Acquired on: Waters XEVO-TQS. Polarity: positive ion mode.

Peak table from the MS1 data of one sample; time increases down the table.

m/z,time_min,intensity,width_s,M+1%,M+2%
811.840,8.34,8.7e7,49,-,-
806.654,8.34,8.7e7,29,-,-
811.904,8.34,8.6e7,49,-,-
796.283,8.34,8.4e7,18,-,-
807.230,8.34,8.4e7,8,-,-
796.411,8.34,8.3e7,27,-,-
806.718,8.34,8.3e7,16,-,-
796.219,8.34,8.2e7,24,-,-
796.155,8.34,8.1e7,20,-,-
806.014,8.34,8.1e7,14,-,-
745.581,8.34,7.9e7,27,-,-
796.347,8.34,7.8e7,31,-,-
796.539,8.34,7.4e7,18,-,-
796.091,8.34,7.1e7,14,-,-
796.603,8.34,7.0e7,18,-,-
789.241,8.38,1.3e8,65,-,-
789.305,8.38,1.3e8,69,-,-
789.369,8.38,1.3e8,63,-,-
789.433,8.38,1.2e8,57,-,-
789.497,8.38,1.2e8,57,-,-
789.561,8.38,9.0e7,63,-,-
789.625,8.38,8.3e7,51,-,-
146.937,8.38,7.5e7,27,-,-
745.069,8.41,1.3e8,33,-,-
744.685,8.41,1.3e8,39,-,-
744.749,8.41,1.3e8,39,-,-
745.005,8.41,1.3e8,39,-,-
745.197,8.41,1.3e8,37,-,-
745.133,8.41,1.3e8,33,-,-
744.813,8.41,1.3e8,35,-,-
744.877,8.41,1.3e8,37,-,-
745.261,8.41,1.3e8,33,-,-
744.941,8.41,1.2e8,37,-,-
745.325,8.41,1.2e8,35,-,-
745.453,8.41,1.0e8,33,-,-
745.517,8.41,9.8e7,29,-,-
745.709,8.41,7.4e7,16,-,-
745.645,8.41,7.3e7,20,-,-
789.690,8.41,7.1e7,43,-,-
794.043,8.45,1.3e8,35,-,-
794.107,8.45,1.3e8,37,-,-
794.171,8.45,1.3e8,35,-,-
794.235,8.45,1.3e8,39,-,-
794.363,8.45,1.3e8,39,-,-
793.979,8.48,1.3e8,31,-,-
794.299,8.48,1.3e8,39,-,-
791.866,8.48,1.2e8,22,-,-
794.427,8.48,1.2e8,22,-,-
794.491,8.48,1.2e8,22,-,-
794.619,8.48,1.0e8,18,-,-
794.555,8.48,1.0e8,20,-,-
794.683,8.48,9.3e7,18,-,-
794.747,8.48,7.9e7,18,-,-
814.401,8.48,7.4e7,12,-,-
651.857,8.48,6.6e7,8,-,-
794.875,8.48,6.1e7,10,-,-
651.537,8.51,1.1e8,14,-,-
651.345,8.51,1.1e8,10,-,-
651.409,8.51,1.1e8,12,-,-
651.473,8.51,1.1e8,12,-,-
651.601,8.51,1.1e8,12,-,-
651.280,8.51,1.0e8,10,-,-
651.216,8.51,1.0e8,12,-,-
651.665,8.51,9.4e7,10,-,-
651.152,8.51,9.4e7,10,-,-
651.088,8.51,8.5e7,10,-,-
781.879,8.51,8.1e7,10,-,-
651.729,8.51,8.1e7,10,-,-
716.324,8.51,7.8e7,16,-,-
716.260,8.51,7.7e7,14,-,-
782.968,8.51,7.6e7,16,-,-
716.388,8.51,7.5e7,16,-,-
734.698,8.51,7.4e7,14,-,-
814.337,8.51,7.4e7,14,-,-
651.921,8.51,7.3e7,8,-,-
768.884,8.51,7.0e7,51,-,-
814.464,8.51,6.9e7,10,-,-
814.272,8.51,6.9e7,18,-,-
716.196,8.51,6.8e7,14,-,-
814.080,8.51,6.3e7,20,-,-
794.811,8.51,6.3e7,10,-,-
716.644,8.51,5.8e7,12,-,-
781.367,8.55,9.4e7,12,-,-
779.959,8.55,9.4e7,10,-,-
781.431,8.55,9.2e7,12,-,-
781.943,8.55,8.3e7,14,-,-
768.948,8.55,7.5e7,18,-,-
716.452,8.55,7.3e7,12,-,-
767.987,8.55,7.3e7,63,-,-
716.580,8.55,7.0e7,14,-,-
716.068,8.55,6.5e7,12,-,-
769.332,8.55,6.1e7,16,-,-
716.516,8.58,7.5e7,14,-,-
716.132,8.58,7.2e7,12,-,-
762.738,8.58,7.1e7,12,-,-
764.402,8.65,1.1e8,20,-,-
764.338,8.65,1.0e8,18,-,-
764.210,8.65,1.0e8,16,-,-
764.274,8.65,1.0e8,20,-,-
764.530,8.65,9.7e7,20,-,-
764.466,8.65,9.5e7,18,-,-
145.336,8.68,1.0e8,33,-,-
764.082,8.68,1.0e8,12,-,-
764.146,8.68,9.5e7,16,-,-
764.658,8.68,8.8e7,8,-,-
765.042,8.68,8.8e7,8,-,-
765.170,8.68,8.7e7,8,-,-
764.978,8.68,8.7e7,8,-,-
764.722,8.68,8.3e7,8,-,-
764.786,8.68,7.7e7,8,-,-
360.294,8.68,6.8e7,8,-,-
146.745,8.68,6.4e7,20,-,-
765.106,8.72,8.4e7,8,-,-
146.809,8.72,6.8e7,27,-,-
837.575,8.75,7.8e7,22,-,-
833.798,8.79,1.2e8,47,-,-
833.734,8.79,7.1e7,10,-,-
757.744,8.85,1.2e8,20,-,-
746.349,8.89,1.1e8,14,-,-
746.413,8.89,1.1e8,14,-,-
746.221,8.89,1.1e8,12,-,-
757.680,8.89,1.1e8,10,-,-
746.541,8.89,1.1e8,12,-,-
746.285,8.89,1.1e8,14,-,-
746.477,8.89,1.1e8,12,-,-
746.157,8.89,1.0e8,20,-,-
746.605,8.89,9.8e7,12,-,-
808.959,8.89,9.6e7,12,-,-
746.669,8.89,9.4e7,12,-,-
746.093,8.89,9.2e7,22,-,-
808.895,8.89,9.1e7,16,-,-
746.029,8.89,8.3e7,10,-,-
805.822,8.92,1.0e8,16,-,-
771.956,8.96,1.3e8,22,-,-
773.557,8.96,1.3e8,22,-,-
773.621,8.96,1.3e8,20,-,-
773.685,8.96,1.3e8,20,-,-
773.749,8.96,1.1e8,18,-,-
773.813,8.96,1.0e8,18,-,-
773.877,8.96,9.9e7,16,-,-
771.892,8.96,9.7e7,8,-,-
773.941,8.96,9.4e7,14,-,-
774.005,8.96,9.3e7,18,-,-
774.325,8.96,6.9e7,8,-,-
774.389,8.96,6.7e7,12,-,-
832.390,8.99,1.3e8,29,-,-
832.454,8.99,1.3e8,24,-,-
832.518,8.99,1.3e8,29,-,-
832.262,8.99,1.2e8,24,-,-
832.326,8.99,1.2e8,29,-,-
832.582,8.99,1.2e8,24,-,-
832.198,8.99,1.2e8,29,-,-
832.902,8.99,9.2e7,18,-,-
774.133,8.99,8.6e7,16,-,-
774.197,8.99,8.3e7,22,-,-
814.721,8.99,5.6e7,8,-,-
832.646,9.02,1.1e8,24,-,-
832.069,9.02,9.8e7,24,-,-
832.838,9.02,9.1e7,18,-,-
832.966,9.02,8.7e7,20,-,-
833.478,9.02,8.0e7,14,-,-
814.657,9.02,6.7e7,10,-,-
837.767,9.02,6.4e7,10,-,-
809.791,9.06,1.3e8,22,-,-
814.144,9.06,1.3e8,33,-,-
814.080,9.06,1.3e8,29,-,-
813.952,9.06,1.3e8,29,-,-
814.016,9.06,1.2e8,29,-,-
814.272,9.06,1.1e8,29,-,-
833.158,9.06,1.1e8,18,-,-
833.094,9.06,1.1e8,18,-,-
832.710,9.06,1.1e8,24,-,-
833.286,9.06,1.1e8,18,-,-
833.030,9.06,1.1e8,20,-,-
833.222,9.06,1.0e8,20,-,-
814.401,9.06,9.8e7,29,-,-
145.336,9.06,9.7e7,12,-,-
832.774,9.06,9.7e7,22,-,-
833.350,9.06,9.6e7,16,-,-
361.511,9.06,9.6e7,14,-,-
814.464,9.06,9.3e7,29,-,-
814.529,9.06,8.5e7,24,-,-
833.542,9.06,8.2e7,14,-,-
359.718,9.06,7.1e7,10,-,-
833.606,9.06,6.8e7,14,-,-
833.734,9.06,6.5e7,12,-,-
813.824,9.09,1.3e8,31,-,-
813.888,9.09,1.3e8,29,-,-
814.208,9.09,1.2e8,39,-,-
832.134,9.09,1.2e8,24,-,-
814.337,9.09,9.8e7,29,-,-
809.727,9.09,8.8e7,10,-,-
848.458,9.09,7.3e7,16,-,-
849.034,9.09,7.2e7,8,-,-
848.586,9.09,7.2e7,12,-,-
849.162,9.09,7.1e7,8,-,-
833.414,9.13,8.9e7,18,-,-
832.005,9.13,8.2e7,20,-,-
848.266,9.13,7.5e7,14,-,-
848.650,9.13,7.2e7,10,-,-
